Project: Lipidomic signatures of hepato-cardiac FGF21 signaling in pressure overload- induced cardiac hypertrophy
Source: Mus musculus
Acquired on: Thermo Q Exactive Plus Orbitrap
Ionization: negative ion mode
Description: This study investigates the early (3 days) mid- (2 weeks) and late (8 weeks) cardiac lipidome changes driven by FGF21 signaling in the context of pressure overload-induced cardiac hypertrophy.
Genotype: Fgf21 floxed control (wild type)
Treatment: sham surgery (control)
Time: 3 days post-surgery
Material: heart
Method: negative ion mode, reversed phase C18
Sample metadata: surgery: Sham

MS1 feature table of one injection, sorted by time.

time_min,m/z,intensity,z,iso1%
3.04,410.1772,7.1e4,-,-
3.04,255.0262,6.3e4,-,-
3.06,245.0043,7.9e4,-,-
3.13,582.4150,7.5e4,-,-
3.24,197.8558,9.2e4,-,-
3.26,839.4881,1.3e5,1,52
3.26,494.3623,7.4e4,1,41
3.34,815.4882,9.4e4,1,58
3.35,511.2773,1.1e5,1,25
3.35,256.9553,7.5e4,-,-
3.49,866.5563,2.5e5,1,54
3.49,864.5410,8.3e4,1,50
3.50,882.5518,1.1e5,-,-
3.53,791.4880,7.9e4,1,48
3.54,883.5551,6.3e4,-,-
3.56,624.4253,2.0e5,1,34
3.59,650.4413,6.5e4,-,-
3.64,778.5043,9.9e4,1,42
3.65,212.9974,6.8e4,-,-
3.74,804.5200,1.0e5,-,-
3.75,222.8839,7.7e4,-,-
3.76,230.9882,7.0e4,-,-
3.79,405.0174,9.2e4,-,-
3.79,387.0269,8.3e4,-,-
3.80,867.5196,2.9e5,1,57
3.80,415.2118,9.4e4,-,-
3.80,186.9979,8.8e4,-,-
3.80,245.0042,8.4e4,-,-
3.80,483.0456,6.8e4,-,-
3.80,455.0143,6.5e4,-,-
3.81,355.0204,1.3e5,-,-
3.81,373.0109,1.2e5,-,-
3.81,526.1700,9.6e4,1,37
3.81,212.9973,8.4e4,-,-
3.81,337.0299,7.6e4,-,-
3.81,547.0217,7.2e4,-,-
3.81,583.0395,6.4e4,-,-
3.82,412.1929,2.1e5,1,21
3.82,305.0233,7.3e4,-,-
3.82,469.0295,7.2e4,-,-
3.82,365.0247,6.3e4,-,-
3.83,511.2771,1.3e5,-,-
3.83,273.0170,8.8e4,-,-
3.83,465.0180,7.7e4,-,-
3.83,307.9045,6.3e4,-,-
3.84,419.0331,7.0e4,-,-
3.84,551.0337,6.9e4,-,-
3.85,314.8661,8.0e4,-,-
3.91,870.5308,1.2e5,1,46
3.99,234.8196,9.9e4,-,-
4.02,762.5091,7.3e4,1,52
4.07,793.5038,2.4e5,1,51
4.10,867.5196,1.5e5,1,53
4.11,855.5025,1.3e5,1,31
4.11,843.5194,1.3e5,1,50
4.13,300.7845,9.4e4,1,33
4.13,782.4776,8.7e4,1,51
4.14,819.5198,1.1e5,-,-
4.14,299.7767,7.2e4,-,-
4.15,854.4991,2.3e5,-,-
4.18,417.8764,9.1e4,-,-
4.21,764.4672,8.1e4,1,50
4.22,880.5151,1.6e5,-,-
4.23,200.8508,1.9e5,-,-
4.29,217.8776,1.2e5,-,-
4.30,230.9881,7.2e4,-,-
4.37,830.4993,2.4e5,1,58
4.40,894.5883,1.1e5,1,63
4.41,881.5198,2.0e5,1,51
4.41,855.5040,1.0e5,-,-
4.44,910.5831,8.1e4,1,52
4.45,817.5037,1.2e5,1,53
4.46,277.8749,1.2e5,-,-
4.50,821.5912,1.2e5,1,59
4.50,243.9529,1.0e5,-,-
4.50,856.5143,8.2e4,-,-
4.50,230.9882,6.9e4,-,-
4.51,226.9087,6.4e4,-,-
4.52,212.9973,6.9e4,-,-
4.52,1021.4763,6.9e4,-,-
4.52,795.5198,6.7e4,1,43
4.56,857.5196,2.6e5,1,48
4.56,806.4992,1.0e5,1,48
4.58,882.5512,9.1e4,1,53
4.62,219.8322,2.0e5,-,-
4.65,652.4567,2.0e5,1,31
4.65,806.5356,1.6e5,1,48
4.65,804.5196,8.2e4,1,58
4.66,761.5459,7.6e4,-,-
4.66,245.0041,6.5e4,-,-
4.67,243.8992,1.2e5,-,-
4.67,244.8971,1.1e5,-,-
4.71,339.7884,6.5e4,-,-
4.72,183.9162,7.6e4,-,-
4.72,446.8043,7.1e4,-,-
4.73,1071.4915,8.6e4,-,-
4.73,397.0309,8.0e4,-,-
4.75,245.0042,8.3e4,-,-
4.75,537.0181,7.7e4,-,-
4.76,798.5300,2.4e5,1,41
